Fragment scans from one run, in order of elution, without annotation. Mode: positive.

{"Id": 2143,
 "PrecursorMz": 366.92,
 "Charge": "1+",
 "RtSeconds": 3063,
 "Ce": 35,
 "masses": [158.99,199.06,204.22,204.93,220.89,222.87,232.91,264.86,280.76,282.12,306.96,322.91,348.24,348.95],
 "heights": [7,21,9,13,100,36,12,7,7,7,20,19,23,46]}

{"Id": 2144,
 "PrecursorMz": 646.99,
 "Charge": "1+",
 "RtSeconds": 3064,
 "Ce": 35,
 "masses": [395.04,510.89,532.16,533.02,587.13,589.33,600.20,601.15,610.22,611.04,626.30,627.23,628.24,629.07],
 "heights": [24,35,36,30,42,25,24,42,34,23,28,61,100,97]}

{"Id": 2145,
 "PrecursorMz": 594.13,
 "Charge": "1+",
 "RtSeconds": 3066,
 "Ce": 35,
 "masses": [264.09,282.16,299.70,534.00,575.25,576.09],
 "heights": [8,100,3,11,4,9]}

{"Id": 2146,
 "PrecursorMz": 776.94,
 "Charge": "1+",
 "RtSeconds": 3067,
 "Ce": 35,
 "masses": [351.08,464.95,525.10,640.51,662.19,663.06,689.86,730.06,741.04,756.26,757.24,758.05,759.00,759.90],
 "heights": [6,100,5,4,10,35,5,6,5,4,5,8,9,4]}

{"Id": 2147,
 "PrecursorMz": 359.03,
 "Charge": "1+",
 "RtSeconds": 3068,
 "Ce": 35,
 "masses": [157.00,213.20,231.13,267.87,269.03,270.03,271.04,272.93,287.08,327.02,339.10,340.56,341.19,342.09],
 "heights": [4,28,6,5,23,33,19,25,5,10,6,32,100,7]}

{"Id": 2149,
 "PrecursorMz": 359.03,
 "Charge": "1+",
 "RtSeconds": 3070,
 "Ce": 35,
 "masses": [156.96,185.09,213.09,268.05,269.02,270.10,271.01,273.09,282.29,320.15,327.08,339.33,340.38,341.12],
 "heights": [6,8,49,6,19,28,20,13,7,8,12,5,26,100]}

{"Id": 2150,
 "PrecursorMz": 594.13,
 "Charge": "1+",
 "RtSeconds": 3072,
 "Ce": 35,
 "masses": [264.20,282.14,299.89,533.60,534.22,558.18,573.24,574.17,575.31,576.23],
 "heights": [8,100,5,3,10,3,5,4,6,12]}

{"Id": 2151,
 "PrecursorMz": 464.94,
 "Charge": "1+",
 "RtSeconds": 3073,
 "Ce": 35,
 "masses": [166.88,252.84,264.97,351.01,367.00,370.87,378.69,405.13,419.01,429.07,444.21,445.27,446.26,447.12],
 "heights": [60,21,26,100,13,24,10,14,28,8,7,10,24,22]}

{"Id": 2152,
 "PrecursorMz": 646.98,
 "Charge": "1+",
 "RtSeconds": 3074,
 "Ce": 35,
 "masses": [335.06,356.37,532.23,533.15,552.96,560.97,587.04,600.07,601.01,610.89,626.38,627.25,628.26,629.21],
 "heights": [20,12,14,15,12,15,27,13,18,22,26,17,44,100]}

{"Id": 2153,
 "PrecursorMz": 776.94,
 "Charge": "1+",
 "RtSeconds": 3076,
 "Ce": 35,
 "masses": [350.98,464.94,601.10,640.21,640.95,662.96,712.66,715.85,717.07,729.89,730.87,756.99,758.01,759.04],
 "heights": [9,100,4,4,4,43,6,7,6,7,4,7,13,24]}

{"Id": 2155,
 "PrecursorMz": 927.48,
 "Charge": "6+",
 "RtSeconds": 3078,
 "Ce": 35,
 "masses": [758.53,858.41,903.84,957.60,968.44,972.77,1129.85,1138.49,1144.30,1157.92,1179.77,1197.03,1201.48,1297.06],
 "heights": [51,46,35,48,80,35,51,61,34,60,38,44,100,46]}

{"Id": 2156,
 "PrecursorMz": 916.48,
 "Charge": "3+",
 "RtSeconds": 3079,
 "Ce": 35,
 "masses": [416.22,544.35,657.67,664.36,785.58,801.99,889.65,897.79,992.61,1102.28,1230.30,1286.46,1287.10,1432.53],
 "heights": [14,9,8,8,8,16,10,18,11,12,18,10,100,10]}

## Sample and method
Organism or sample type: Homo sapiens
Instrument: Thermo LTQ XL
Run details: fraction: gel slice A; method: gel loaded with 2ug_Protein; treatment: exercise on treadmill; material: sweat; chromatography: Reversed phase; Easy-Spray PepMap 50µm x 150µm, 100Å, 2µm
Data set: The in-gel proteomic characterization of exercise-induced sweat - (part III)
